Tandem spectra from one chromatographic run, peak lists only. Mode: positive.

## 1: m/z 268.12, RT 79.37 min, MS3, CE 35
#Product m/z,Relative
252.2089,6
212.1057,100

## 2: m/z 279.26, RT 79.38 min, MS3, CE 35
#Product m/z,Relative
261.1661,100
251.2014,35
246.1454,20
243.3579,20
237.3297,33
221.2232,62
209.1189,15
201.3999,15
179.0786,17
173.0571,15
166.9336,18
148.9953,17
122.9607,17
94.7387,17

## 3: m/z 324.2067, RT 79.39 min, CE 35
#Product m/z,Relative
268.2282,100
212.1142,2

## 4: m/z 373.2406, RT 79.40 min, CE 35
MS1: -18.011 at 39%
#Product m/z,Relative
356.1632,2
355.1033,29
343.2714,3
339.1042,2
337.3748,3
284.3135,24
283.2843,100
281.2584,8
279.2725,13
277.2832,3
255.2698,2
242.9881,2
198.9370,2
173.1252,2

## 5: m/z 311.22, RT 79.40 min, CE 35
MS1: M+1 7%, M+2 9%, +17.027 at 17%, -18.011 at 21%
#Product m/z,Relative
293.2211,100
276.3237,3
275.3159,8
268.9071,6
253.2324,4
239.2675,2
237.2820,4
209.0281,2
195.0707,6
169.1105,3
158.8917,5
151.1271,3
109.1099,2
98.9977,3

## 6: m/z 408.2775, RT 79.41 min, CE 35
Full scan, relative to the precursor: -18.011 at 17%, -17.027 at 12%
#Product m/z,Relative
393.1489,8
390.3643,100
372.9427,19
359.3752,25
355.3953,13
343.0883,11
341.2078,33
338.2753,10
323.3549,74
319.3558,11
296.2768,9
293.9937,9
260.2930,16
251.2286,18

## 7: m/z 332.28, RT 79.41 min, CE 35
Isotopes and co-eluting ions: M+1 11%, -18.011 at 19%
#Product m/z,Relative
327.3019,25
323.0656,100
314.9733,72
314.0715,94
301.1891,28
297.3484,25
286.2684,50
284.9189,32
283.1068,86
272.2033,20
203.1577,21
191.0636,47
164.9759,25
139.0430,36

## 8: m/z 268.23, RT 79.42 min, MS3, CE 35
#Product m/z,Relative
252.2178,5
212.0707,100

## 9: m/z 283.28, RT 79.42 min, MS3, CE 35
#Product m/z,Relative
254.7651,32
135.0135,72
123.1445,92
109.0077,100
107.1046,52
92.8495,44
91.0812,45
82.9812,24

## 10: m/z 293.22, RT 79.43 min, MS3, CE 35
#Product m/z,Relative
275.2515,100
257.2107,22
251.5651,12
235.3958,57
223.1743,14
221.2202,8
209.0700,9
207.1291,7
199.0838,7
180.9095,7
163.0513,13
149.0868,7
112.9693,9
99.2750,12

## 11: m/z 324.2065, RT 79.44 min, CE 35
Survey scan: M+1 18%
#Product m/z,Relative
268.1664,100
211.9534,2

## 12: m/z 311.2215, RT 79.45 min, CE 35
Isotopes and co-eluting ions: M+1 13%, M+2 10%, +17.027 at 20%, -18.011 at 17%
#Product m/z,Relative
293.2073,100
283.2654,4
275.2264,24
265.1548,1
257.1292,1
253.0676,8
237.0886,3
235.2671,1
227.1112,2
215.0501,2
211.1164,4
195.0606,1
146.8481,2
109.0395,2

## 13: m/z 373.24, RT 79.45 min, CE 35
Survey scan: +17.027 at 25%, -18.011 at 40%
#Product m/z,Relative
355.2104,20
336.3450,2
327.3062,6
283.3016,100
281.3456,8
273.2000,2
265.3198,3
261.1694,1
201.1502,1
175.0288,2
155.0440,1

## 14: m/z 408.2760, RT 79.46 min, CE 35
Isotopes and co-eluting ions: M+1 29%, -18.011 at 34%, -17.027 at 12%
#Product m/z,Relative
391.3215,16
390.4261,100
372.2305,24
367.1406,32
355.2704,26
341.3635,70
323.3311,52
315.0084,12
285.0879,16
249.2305,17
236.2206,17
226.9976,13
207.2531,15
134.9732,12

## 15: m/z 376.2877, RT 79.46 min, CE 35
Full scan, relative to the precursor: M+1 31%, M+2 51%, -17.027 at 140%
#Product m/z,Relative
368.6562,20
361.2151,80
360.2008,100
359.3731,22
343.0947,50
325.1550,16
251.2396,15
248.2957,19
213.0529,13
207.1078,30
170.9700,29
146.9709,15
135.0221,16
134.1448,15

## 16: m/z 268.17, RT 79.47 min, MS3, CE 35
#Product m/z,Relative
252.2573,8
212.0767,100
184.1633,1

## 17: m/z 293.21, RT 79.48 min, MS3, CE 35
#Product m/z,Relative
275.1764,100
265.2944,6
251.0555,18
247.3096,7
235.1294,15
233.3539,6
215.2067,4
209.1125,12
197.0522,10
178.9929,6
175.1291,9
151.0038,8
108.8294,4
95.0331,5

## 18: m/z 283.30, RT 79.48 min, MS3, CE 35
#Product m/z,Relative
162.9527,37
149.1335,89
137.1903,73
135.1837,100
123.0159,18
107.1210,58
97.0821,31
94.9422,22
84.7953,62
79.2847,33

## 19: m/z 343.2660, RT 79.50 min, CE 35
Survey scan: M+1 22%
#Product m/z,Relative
325.2301,100
307.2574,3
269.1873,1
247.2058,1

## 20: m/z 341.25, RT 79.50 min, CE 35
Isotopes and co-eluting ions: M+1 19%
#Product m/z,Relative
323.2952,100
305.2193,3
299.3448,2
296.7760,1
255.1277,2
247.1740,5
245.2675,2
217.0483,3
161.0293,2
146.9449,2
135.0114,2
132.9781,2
121.0268,3
108.9101,3

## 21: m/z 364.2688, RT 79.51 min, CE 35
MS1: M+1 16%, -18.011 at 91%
#Product m/z,Relative
356.1629,16
347.2064,71
346.1327,100
328.0085,27
323.2886,13
314.9788,16
304.9953,75
285.9398,25
203.0264,12
157.0815,12
154.9021,13
149.1388,13
141.1392,13
139.1318,11

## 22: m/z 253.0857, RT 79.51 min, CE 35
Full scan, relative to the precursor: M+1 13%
#Product m/z,Relative
238.2130,14
235.1523,100
234.1344,6
225.1565,40
217.1877,41
207.1435,13
206.1186,4
197.0717,21
178.9550,5
167.0060,8
165.1955,5
154.9551,13
150.9776,76
129.0503,8

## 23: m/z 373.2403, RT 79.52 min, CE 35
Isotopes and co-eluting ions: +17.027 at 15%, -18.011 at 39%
#Product m/z,Relative
356.1812,5
355.2000,100
343.3875,9
337.2930,18
327.9593,5
284.2354,56
281.2827,3
271.0663,12
265.1454,11
258.9049,10
235.0884,3
230.1663,3
179.0486,7
136.9208,4

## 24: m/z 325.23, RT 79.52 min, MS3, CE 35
#Product m/z,Relative
307.3235,100
283.3354,7
269.0988,4
255.1611,4
247.2160,38
237.0522,6
225.0128,10
196.9662,4
184.7913,6
183.1893,5
151.2253,6
128.8591,6
122.9297,5
109.0773,5

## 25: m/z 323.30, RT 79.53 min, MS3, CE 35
#Product m/z,Relative
305.2877,100
287.0674,7
281.2037,8
277.3182,10
267.2417,13
247.3644,32
245.2659,22
239.2969,7
197.0855,10
183.1371,12
171.1832,9
157.1587,8
149.1202,12
123.1630,8

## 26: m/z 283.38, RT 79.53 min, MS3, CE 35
#Product m/z,Relative
177.1935,19
149.0482,80
134.9678,61
123.1995,36
122.0161,15
120.9423,100
109.1144,33
107.0746,21
97.9584,32

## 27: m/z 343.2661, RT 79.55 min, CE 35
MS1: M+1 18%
#Product m/z,Relative
325.2523,100
307.2236,3

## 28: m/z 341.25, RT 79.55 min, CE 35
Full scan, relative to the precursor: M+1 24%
#Product m/z,Relative
323.2570,100
285.1544,1
217.0735,1
203.0838,1
177.1399,1
175.1129,1
160.9496,1
157.1871,1
149.1096,2
134.9084,2

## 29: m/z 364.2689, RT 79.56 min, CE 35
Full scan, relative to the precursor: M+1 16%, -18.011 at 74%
#Product m/z,Relative
347.2787,66
346.2436,100
328.8440,24
323.2479,11
305.2689,71
275.2275,10
259.2093,11
258.1647,14
255.2728,21
209.1588,16
202.9582,18
161.0113,19
151.1415,10
134.9978,10

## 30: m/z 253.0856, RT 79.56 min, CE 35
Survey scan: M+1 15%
#Product m/z,Relative
244.2226,12
238.0835,7
235.1002,68
225.1825,18
217.2274,17
211.1434,20
207.1305,16
193.0925,9
179.1115,7
152.0589,8
150.9927,100
147.0657,10
141.0210,10
129.1352,9

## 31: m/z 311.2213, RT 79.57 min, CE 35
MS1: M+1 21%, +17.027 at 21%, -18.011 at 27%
#Product m/z,Relative
293.2128,100
275.2120,17
269.3362,3
267.2439,3
253.1559,4
251.2537,2
235.2904,2
225.0799,2
211.1317,4
208.8724,3
207.1935,3
189.0089,2
154.9583,2
141.0562,2

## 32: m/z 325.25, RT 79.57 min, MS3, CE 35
#Product m/z,Relative
307.2928,100
289.1756,5
247.2920,31
225.1046,7
215.0969,5
211.1700,7
196.9553,8
173.0393,5
170.9319,5
169.1302,9
155.0038,5
149.0781,4
137.1328,5
122.8792,7

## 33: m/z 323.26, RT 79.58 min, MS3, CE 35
#Product m/z,Relative
305.2032,100
287.4303,12
281.3935,18
276.9941,8
247.1715,30
245.3145,23
239.0748,8
197.1467,11
183.0622,22
169.0708,10
167.1291,7
154.9027,7
149.0433,6
134.9339,14

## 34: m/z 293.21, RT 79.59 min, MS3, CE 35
#Product m/z,Relative
275.1694,100
265.1570,8
257.1181,9
251.2255,8
237.0603,8
235.1701,51
209.2277,15
205.2498,5
197.1172,10
175.1990,13
163.0319,6
148.9985,5
125.0029,8
123.0207,7

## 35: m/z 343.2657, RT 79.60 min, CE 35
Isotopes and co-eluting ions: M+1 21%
#Product m/z,Relative
325.3705,100
307.2054,2
284.2441,1
269.1264,1

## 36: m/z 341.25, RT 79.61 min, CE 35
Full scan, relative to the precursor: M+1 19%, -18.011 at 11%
#Product m/z,Relative
323.3867,100
305.2253,2
299.1506,2
247.2146,3
245.2940,1
172.8367,1
163.1396,1
149.0972,1
147.0341,2
143.0466,1
135.0296,2
120.9902,1

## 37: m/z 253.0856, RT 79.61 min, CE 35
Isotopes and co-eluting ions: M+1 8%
#Product m/z,Relative
239.0859,7
238.2694,10
235.1316,100
225.0644,30
217.2574,24
211.0036,26
208.9556,9
208.1188,8
197.2402,31
192.8369,9
179.1891,8
167.1420,19
151.9311,10
151.0321,69

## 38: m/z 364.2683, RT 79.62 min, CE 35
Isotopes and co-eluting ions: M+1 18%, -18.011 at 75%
#Product m/z,Relative
347.0777,77
346.1606,77
336.2324,13
329.2863,7
305.0780,100
277.1106,10
276.0385,8
237.0258,11
225.0506,11
203.0741,23
169.1798,12
165.0881,7
151.0603,9
138.9461,7

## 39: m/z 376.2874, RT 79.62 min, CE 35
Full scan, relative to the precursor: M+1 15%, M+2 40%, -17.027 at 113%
#Product m/z,Relative
367.7919,16
360.3888,9
359.1053,75
358.2193,25
346.1947,8
345.1393,9
341.3401,100
331.0771,8
327.1859,20
320.2755,7
265.2707,6
167.0376,8
150.9594,31
135.0463,9

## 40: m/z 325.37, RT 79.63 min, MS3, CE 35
#Product m/z,Relative
307.2891,100
289.2491,6
279.2318,5
251.1520,7
247.2023,39
243.1766,5
225.2924,5
223.2364,4
211.1227,16
197.0329,10
182.9362,7
169.0637,6
151.1895,4
109.0844,5

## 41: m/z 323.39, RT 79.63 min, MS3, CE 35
#Product m/z,Relative
305.2700,100
281.1927,21
253.0682,17
247.4474,26
245.1959,31
225.0807,9
209.2068,9
205.2604,13
196.9400,12
195.0736,11
183.0349,32
169.0579,16
149.1747,9
119.1676,11

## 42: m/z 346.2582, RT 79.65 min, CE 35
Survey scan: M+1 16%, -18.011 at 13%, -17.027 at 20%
#Product m/z,Relative
329.1024,32
328.1750,100
327.1903,47
315.1269,26
311.0081,28
310.3035,16
296.9802,22
293.3660,28
279.2641,14
275.2285,43
252.9928,17
211.0406,10
191.0297,71
120.9513,11

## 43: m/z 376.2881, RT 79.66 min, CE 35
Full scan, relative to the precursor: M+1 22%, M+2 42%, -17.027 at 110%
#Product m/z,Relative
359.2676,50
358.2485,28
346.0440,6
341.0468,100
326.8084,14
302.1473,6
294.0278,6
288.7834,9
270.6979,7
259.3065,7
253.0111,10
211.2443,7
150.9927,24
134.8747,9

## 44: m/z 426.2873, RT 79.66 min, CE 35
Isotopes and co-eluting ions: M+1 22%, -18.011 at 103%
#Product m/z,Relative
409.2440,9
407.9655,100
406.4673,6
383.1934,16
381.2702,11
373.2383,10
368.1354,7
349.9909,17
344.3525,8
327.1207,8
323.1761,11
312.2007,6
299.9470,7
173.0748,6

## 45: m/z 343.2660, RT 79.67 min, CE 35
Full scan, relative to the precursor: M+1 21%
#Product m/z,Relative
327.1848,9
326.2940,100
313.1324,9
308.2424,5
299.1166,1
295.2668,5
251.9261,1
248.1558,1

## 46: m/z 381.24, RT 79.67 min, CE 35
#Product m/z,Relative
364.3040,4
363.3029,100
354.2247,3
345.2341,3
339.3447,5
336.0580,6
335.1371,5
305.1553,4
300.1357,3
293.2148,5
290.8796,3
267.1097,6
195.0154,2
171.0968,3

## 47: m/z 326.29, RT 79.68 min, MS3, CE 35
#Product m/z,Relative
308.3809,100
284.4514,7
252.1927,7
248.3854,15
247.2802,15
212.1163,6
192.4854,8
187.1126,7
184.1716,9
165.3781,12
152.1261,11
135.8957,8
128.9245,14
101.0431,7

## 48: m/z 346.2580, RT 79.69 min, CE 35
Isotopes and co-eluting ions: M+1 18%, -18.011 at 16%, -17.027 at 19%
#Product m/z,Relative
337.3081,17
329.1180,100
328.2279,94
311.0428,16
257.2131,13
253.1473,15
237.2678,13
227.8851,16
211.1018,22
190.9565,30
179.1207,14
153.1776,13
146.8947,22
109.0190,20

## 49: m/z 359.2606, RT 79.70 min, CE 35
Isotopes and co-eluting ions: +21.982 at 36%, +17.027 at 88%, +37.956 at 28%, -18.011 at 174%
#Product m/z,Relative
342.2180,1
341.2420,100
328.3013,2
323.3421,5
303.0493,1
266.9649,2
265.3285,12
251.1879,24
247.2302,3
180.9777,2
173.0901,2
163.1416,1
135.1640,1
120.8614,3

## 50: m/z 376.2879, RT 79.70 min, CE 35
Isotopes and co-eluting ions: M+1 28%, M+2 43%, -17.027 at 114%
#Product m/z,Relative
367.0415,11
359.3155,32
345.0002,11
341.2234,100
340.2332,5
330.8969,7
327.3194,17
325.2213,10
247.1717,7
225.1328,7
204.1759,5
175.0782,17
152.9456,9
150.9288,57

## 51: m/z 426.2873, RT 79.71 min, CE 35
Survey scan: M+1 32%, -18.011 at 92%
#Product m/z,Relative
411.2847,16
410.2068,8
408.0638,100
406.3166,13
399.1509,10
396.2466,9
394.3648,18
391.4565,14
371.0452,6
315.3702,9
239.1758,7
215.1775,13
192.0767,9
188.8487,16

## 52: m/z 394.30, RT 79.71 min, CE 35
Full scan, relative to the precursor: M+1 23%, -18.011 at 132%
#Product m/z,Relative
377.2906,57
375.9429,100
350.2599,5
348.3198,7
345.2826,35
341.0168,45
338.3709,11
335.0997,26
328.6726,9
289.2134,6
281.2794,11
243.0818,10
204.0761,6
173.2127,5

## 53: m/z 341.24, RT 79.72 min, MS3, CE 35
#Product m/z,Relative
323.3206,100
312.2359,8
305.7215,6
298.9798,27
263.2961,7
251.4656,34
247.3867,15
233.2685,8
226.1809,6
205.5408,6
187.2287,6
163.0651,8
159.0496,20
135.1664,6

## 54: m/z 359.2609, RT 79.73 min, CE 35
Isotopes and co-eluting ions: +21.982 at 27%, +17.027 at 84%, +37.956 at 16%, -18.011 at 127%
#Product m/z,Relative
350.6636,1
342.3100,1
341.3091,100
323.2575,3
310.1586,1
299.2780,2
295.1872,2
267.2722,2
265.2143,5
251.2666,27
247.2005,4
243.2143,1
234.2003,2

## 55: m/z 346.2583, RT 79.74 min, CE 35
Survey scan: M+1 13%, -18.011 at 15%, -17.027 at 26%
#Product m/z,Relative
329.1655,55
328.3344,100
327.3176,85
310.6946,44
297.1700,38
293.3641,21
279.2036,39
251.0793,15
220.7892,21
206.9983,19
191.0568,50
182.9576,18
135.1266,16
112.9093,15

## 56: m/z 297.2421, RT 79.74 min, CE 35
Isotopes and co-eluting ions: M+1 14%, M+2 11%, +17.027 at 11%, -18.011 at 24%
#Product m/z,Relative
281.2698,2
279.2833,100
274.0918,1
261.1825,5
239.1254,10
221.1748,3
196.9716,4
181.1501,1
152.9161,2
138.9568,3
137.0521,2
128.8297,1
108.9251,1
97.0197,1

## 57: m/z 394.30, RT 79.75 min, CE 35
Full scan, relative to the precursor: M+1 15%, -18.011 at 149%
#Product m/z,Relative
385.4068,54
377.2651,100
372.3155,88
353.3746,25
345.1351,54
341.2353,34
330.2987,16
291.1919,51
273.0569,52
264.3290,20
243.1422,16
233.8628,30
214.9141,14
160.8171,22

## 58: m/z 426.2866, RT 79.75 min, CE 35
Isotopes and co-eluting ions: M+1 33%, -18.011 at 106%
#Product m/z,Relative
411.1922,9
408.0720,100
407.0021,12
385.1403,28
383.3703,13
373.2348,10
368.1780,10
341.8864,9
339.2472,13
326.0822,14
307.7006,11
281.1304,15
239.2882,11
215.1317,11

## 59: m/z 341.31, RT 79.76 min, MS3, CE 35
#Product m/z,Relative
323.2875,100
300.7396,3
284.6712,6
257.3563,9
251.3217,37
247.3196,12
245.2807,5
233.1918,25
231.5749,7
207.0828,6
172.9624,19
135.2447,6
120.9277,12
116.8565,4

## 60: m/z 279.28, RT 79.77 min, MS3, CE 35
#Product m/z,Relative
261.2747,100
243.2106,22
237.1509,24
221.2166,32
202.9360,14
183.1399,12
148.9191,22
147.0551,11
135.3129,10
131.1282,11
123.0185,11
118.8643,13
109.0930,19
95.1167,11

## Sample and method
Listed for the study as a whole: food metagenome, blank sample
Mass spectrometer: LTQ-FT (Thermo Fisher Scientific)
This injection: food: Yogurt; organism: food metagenome
Title: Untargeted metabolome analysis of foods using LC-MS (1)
